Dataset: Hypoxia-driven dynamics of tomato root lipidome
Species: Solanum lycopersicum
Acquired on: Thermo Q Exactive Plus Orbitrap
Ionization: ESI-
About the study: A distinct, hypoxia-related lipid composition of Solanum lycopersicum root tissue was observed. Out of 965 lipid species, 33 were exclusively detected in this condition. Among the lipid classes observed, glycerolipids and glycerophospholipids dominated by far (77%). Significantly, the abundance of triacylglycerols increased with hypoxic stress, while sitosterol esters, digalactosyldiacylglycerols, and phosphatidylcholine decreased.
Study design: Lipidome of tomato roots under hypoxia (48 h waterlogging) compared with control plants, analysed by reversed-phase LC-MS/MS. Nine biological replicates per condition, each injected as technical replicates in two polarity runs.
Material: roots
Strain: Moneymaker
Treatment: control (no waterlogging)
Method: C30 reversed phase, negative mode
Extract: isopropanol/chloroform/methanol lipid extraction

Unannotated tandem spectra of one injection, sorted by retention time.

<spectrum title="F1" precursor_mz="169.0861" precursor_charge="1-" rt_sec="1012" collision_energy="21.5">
<peak_mz>54.0227 71.0487 83.0491 97.0645 114.9294 125.0598 125.0959 169.0861</peak_mz>
<y>32 67 46 87 39 80 999 355</y>
</spectrum>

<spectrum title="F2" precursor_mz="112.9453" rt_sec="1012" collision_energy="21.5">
<peak_mz>68.9942</peak_mz>
<y>999</y>
</spectrum>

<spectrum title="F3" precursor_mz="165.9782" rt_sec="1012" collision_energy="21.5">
<peak_mz>70.9311 122.0588 148.9581 165.9781</peak_mz>
<y>114 31 26 999</y>
</spectrum>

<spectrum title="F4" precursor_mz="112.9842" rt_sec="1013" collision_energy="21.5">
<peak_mz>68.9942 112.9842</peak_mz>
<y>999 96</y>
</spectrum>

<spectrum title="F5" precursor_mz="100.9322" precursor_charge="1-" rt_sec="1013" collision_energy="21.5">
<peak_mz>99.9244 100.9026 100.9246 100.9322 100.9654</peak_mz>
<y>297 9 259 999 8</y>
</spectrum>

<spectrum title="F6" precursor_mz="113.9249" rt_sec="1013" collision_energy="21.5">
<peak_mz>59.0487 68.9942 69.9976 97.9299 113.9249</peak_mz>
<y>23 566 463 106 999</y>
</spectrum>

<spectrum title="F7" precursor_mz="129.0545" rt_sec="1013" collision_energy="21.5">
<peak_mz>54.0445 55.0062 70.9836 84.9374 84.9836 85.0280 91.0028 99.9245 101.0227 129.0547</peak_mz>
<y>185 209 999 255 222 879 184 888 283 444</y>
</spectrum>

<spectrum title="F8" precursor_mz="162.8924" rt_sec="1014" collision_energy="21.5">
<peak_mz>101.9228 118.9231 118.9914 119.0491 131.0690 142.9251 162.8926</peak_mz>
<y>41 73 87 71 20 26 999</y>
</spectrum>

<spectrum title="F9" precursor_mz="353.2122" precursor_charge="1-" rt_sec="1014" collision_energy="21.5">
<peak_mz>92.0040 101.1060 109.1354 122.8543 157.9282 252.9395 353.2125</peak_mz>
<y>35 39 29 37 35 35 999</y>
</spectrum>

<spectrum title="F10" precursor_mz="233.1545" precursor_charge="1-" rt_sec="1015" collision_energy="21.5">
<peak_mz>116.9190 188.9412 233.1541</peak_mz>
<y>8 19 999</y>
</spectrum>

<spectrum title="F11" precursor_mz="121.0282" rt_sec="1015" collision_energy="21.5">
<peak_mz>54.7347 63.1054 69.2695 69.2737 97.2685 112.7955 121.0282</peak_mz>
<y>28 27 96 370 43 27 999</y>
</spectrum>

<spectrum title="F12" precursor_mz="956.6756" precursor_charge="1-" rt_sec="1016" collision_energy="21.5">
<peak_mz>82.0589 279.2330 476.2780 738.5085</peak_mz>
<y>55 777 54 999</y>
</spectrum>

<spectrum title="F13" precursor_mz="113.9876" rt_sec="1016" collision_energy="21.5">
<peak_mz>57.0330 59.0487 68.9942 69.9976 70.0284 97.9298 113.9877</peak_mz>
<y>30 38 999 928 24 236 153</y>
</spectrum>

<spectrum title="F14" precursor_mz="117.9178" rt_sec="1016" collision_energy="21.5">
<peak_mz>70.0478 99.9244 100.9245 101.9227 117.9179</peak_mz>
<y>47 999 133 47 384</y>
</spectrum>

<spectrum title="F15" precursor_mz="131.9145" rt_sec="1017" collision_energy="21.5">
<peak_mz>99.9244 100.9322 115.9194</peak_mz>
<y>71 61 999</y>
</spectrum>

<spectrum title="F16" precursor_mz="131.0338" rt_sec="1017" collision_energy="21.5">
<peak_mz>59.0122 85.0644 87.0438 98.9380 99.9243 102.0637 113.9248 131.0338</peak_mz>
<y>60 113 252 71 281 35 999 129</y>
</spectrum>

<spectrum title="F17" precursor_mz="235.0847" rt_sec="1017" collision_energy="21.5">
<peak_mz>56.8922 67.0778 68.9382 86.9373 90.9321 102.9320 103.9186 106.9270 128.9843 145.0158 146.9587 173.0112 178.0399 202.9393</peak_mz>
<y>50 40 999 71 158 59 53 108 70 293 247 75 56 73</y>
</spectrum>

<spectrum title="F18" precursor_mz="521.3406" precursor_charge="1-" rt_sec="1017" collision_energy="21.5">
<peak_mz>57.9281 168.8031 298.2993 307.1131 434.4725 521.3408</peak_mz>
<y>62 20 19 19 23 999</y>
</spectrum>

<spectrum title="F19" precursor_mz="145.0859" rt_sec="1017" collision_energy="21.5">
<peak_mz>71.0364 83.0487 99.9243 100.9322 101.0594 101.9323 115.9194 116.9195 116.9273</peak_mz>
<y>25 22 54 616 26 72 999 115 46</y>
</spectrum>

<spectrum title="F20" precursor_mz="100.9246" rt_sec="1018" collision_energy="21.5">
<peak_mz>83.9294 100.9246</peak_mz>
<y>19 999</y>
</spectrum>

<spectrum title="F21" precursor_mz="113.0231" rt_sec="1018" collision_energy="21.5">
<peak_mz>68.9943</peak_mz>
<y>999</y>
</spectrum>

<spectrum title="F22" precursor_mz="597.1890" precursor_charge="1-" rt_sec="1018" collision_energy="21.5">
<peak_mz>55.0117 100.9324 112.9841 115.9194 158.9745 194.8285 244.2065 249.2525 257.1453</peak_mz>
<y>25 207 130 520 999 31 27 29 28</y>
</spectrum>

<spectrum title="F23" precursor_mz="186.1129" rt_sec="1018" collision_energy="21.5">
<peak_mz>70.0133 70.0174 125.0960 130.8629 130.9831 131.9821 142.8971 158.8920 186.1127</peak_mz>
<y>268 75 700 36 37 35 173 202 999</y>
</spectrum>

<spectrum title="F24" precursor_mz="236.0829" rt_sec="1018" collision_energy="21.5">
<peak_mz>87.9241 90.9221 91.9300 95.9898 103.9187 135.9927 145.9300 146.9368 163.0585 174.0087 176.0248 178.0400 190.9268 203.9401 236.0827</peak_mz>
<y>88 71 290 70 222 82 136 75 90 256 690 999 108 85 204</y>
</spectrum>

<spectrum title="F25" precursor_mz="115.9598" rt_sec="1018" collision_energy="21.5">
<peak_mz>69.8643 99.9243</peak_mz>
<y>192 999</y>
</spectrum>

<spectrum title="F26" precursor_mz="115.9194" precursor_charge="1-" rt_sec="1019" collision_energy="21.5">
<peak_mz>99.9244 115.9194</peak_mz>
<y>128 999</y>
</spectrum>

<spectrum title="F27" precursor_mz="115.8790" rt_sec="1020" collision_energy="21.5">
<peak_mz>99.9244 115.8815</peak_mz>
<y>999 53</y>
</spectrum>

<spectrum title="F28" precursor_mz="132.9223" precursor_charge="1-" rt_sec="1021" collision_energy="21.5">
<peak_mz>100.9322 115.9194 116.9195 132.9222</peak_mz>
<y>96 999 46 168</y>
</spectrum>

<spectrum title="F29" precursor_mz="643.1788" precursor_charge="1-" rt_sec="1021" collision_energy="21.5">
<peak_mz>100.9321 115.9194 158.9744 482.8936 619.3979</peak_mz>
<y>176 465 999 25 27</y>
</spectrum>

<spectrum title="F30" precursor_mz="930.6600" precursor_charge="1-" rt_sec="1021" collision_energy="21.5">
<peak_mz>255.2327 277.2174 279.2330 452.2776 712.4929</peak_mz>
<y>146 544 53 35 999</y>
</spectrum>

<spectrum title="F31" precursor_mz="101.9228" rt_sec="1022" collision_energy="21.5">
<peak_mz>99.9244 101.9227</peak_mz>
<y>999 819</y>
</spectrum>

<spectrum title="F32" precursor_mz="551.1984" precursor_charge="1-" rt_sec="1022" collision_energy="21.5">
<peak_mz>68.9942 71.0364 71.0410 71.0442 82.0792 105.9851 112.9842 135.9459 147.9950 238.8590 342.9518 530.4393 532.0791</peak_mz>
<y>132 55 83 55 35 30 999 29 31 31 37 32 35</y>
</spectrum>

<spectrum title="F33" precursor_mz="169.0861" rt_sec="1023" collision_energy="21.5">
<peak_mz>71.0488 97.0645 123.0798 124.8776 125.0597 125.0959 169.0863</peak_mz>
<y>111 57 42 37 63 999 361</y>
</spectrum>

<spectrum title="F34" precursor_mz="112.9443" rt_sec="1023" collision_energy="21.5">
<peak_mz>68.9943</peak_mz>
<y>999</y>
</spectrum>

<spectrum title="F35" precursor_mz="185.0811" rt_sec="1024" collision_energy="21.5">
<peak_mz>71.0303 71.0359 71.0406 71.0438 99.9245 123.0802 125.0961 140.8989 141.0911 156.8938 185.0815</peak_mz>
<y>68 259 178 126 86 73 114 688 668 999 579</y>
</spectrum>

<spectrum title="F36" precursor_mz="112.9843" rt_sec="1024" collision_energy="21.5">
<peak_mz>68.9942 112.9843</peak_mz>
<y>999 100</y>
</spectrum>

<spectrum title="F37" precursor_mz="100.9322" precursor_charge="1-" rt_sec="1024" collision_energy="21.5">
<peak_mz>99.9244 100.9026 100.9246 100.9322 100.9649</peak_mz>
<y>252 5 232 999 8</y>
</spectrum>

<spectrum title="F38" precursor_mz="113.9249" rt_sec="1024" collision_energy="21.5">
<peak_mz>59.0486 68.9943 69.9976 97.9299 113.9249</peak_mz>
<y>11 363 348 114 999</y>
</spectrum>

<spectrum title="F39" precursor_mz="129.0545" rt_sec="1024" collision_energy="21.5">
<peak_mz>56.9866 84.9373 84.9839 85.0281 99.9245 101.0230 123.0377 129.0546</peak_mz>
<y>114 290 205 494 999 278 118 168</y>
</spectrum>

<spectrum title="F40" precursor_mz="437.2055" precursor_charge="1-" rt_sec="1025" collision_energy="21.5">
<peak_mz>58.0236 68.9942 106.0585 112.9841 130.8889 170.8849 231.0416 257.1023 354.9762 358.9225 370.2416 427.1907</peak_mz>
<y>41 128 44 999 44 44 45 44 39 43 47 41</y>
</spectrum>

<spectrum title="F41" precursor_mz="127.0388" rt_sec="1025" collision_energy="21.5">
<peak_mz>52.9952 69.0276 71.0323 71.0374 71.0412 83.0486 95.8544 127.0391</peak_mz>
<y>279 247 276 964 539 999 223 337</y>
</spectrum>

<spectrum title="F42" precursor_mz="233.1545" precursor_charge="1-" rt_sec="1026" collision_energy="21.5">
<peak_mz>53.9109 54.0061 188.9415 200.9390 233.1541</peak_mz>
<y>7 8 14 10 999</y>
</spectrum>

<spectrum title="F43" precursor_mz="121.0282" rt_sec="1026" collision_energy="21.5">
<peak_mz>94.0285 107.1421 121.0282</peak_mz>
<y>48 19 999</y>
</spectrum>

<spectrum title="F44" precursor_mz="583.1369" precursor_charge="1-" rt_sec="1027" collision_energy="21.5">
<peak_mz>71.0333 71.0386 71.0424 100.9322 115.9195 144.9225 477.7625</peak_mz>
<y>139 517 294 364 868 999 132</y>
</spectrum>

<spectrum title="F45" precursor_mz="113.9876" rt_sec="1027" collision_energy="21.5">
<peak_mz>57.0330 59.0487 68.9942 69.9976 97.9299 113.9877</peak_mz>
<y>23 37 999 872 317 163</y>
</spectrum>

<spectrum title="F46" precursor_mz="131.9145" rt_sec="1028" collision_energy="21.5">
<peak_mz>99.9244 100.9322 115.9194</peak_mz>
<y>74 62 999</y>
</spectrum>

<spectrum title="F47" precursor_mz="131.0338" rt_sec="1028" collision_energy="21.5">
<peak_mz>59.0125 70.0458 70.0499 85.0644 87.0437 98.9379 99.9244 113.9248 131.0339</peak_mz>
<y>39 218 49 104 210 78 308 999 76</y>
</spectrum>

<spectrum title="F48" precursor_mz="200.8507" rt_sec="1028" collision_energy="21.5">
<peak_mz>99.9243 156.8941 158.8923</peak_mz>
<y>999 199 70</y>
</spectrum>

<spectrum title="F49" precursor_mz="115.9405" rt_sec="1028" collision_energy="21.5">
<peak_mz>71.0390 99.9244 100.9245</peak_mz>
<y>57 999 48</y>
</spectrum>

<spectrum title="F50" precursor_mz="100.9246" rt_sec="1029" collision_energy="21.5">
<peak_mz>99.9244 100.8984 100.9247 100.9322</peak_mz>
<y>291 6 271 999</y>
</spectrum>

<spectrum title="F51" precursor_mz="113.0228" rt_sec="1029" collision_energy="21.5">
<peak_mz>68.9943</peak_mz>
<y>999</y>
</spectrum>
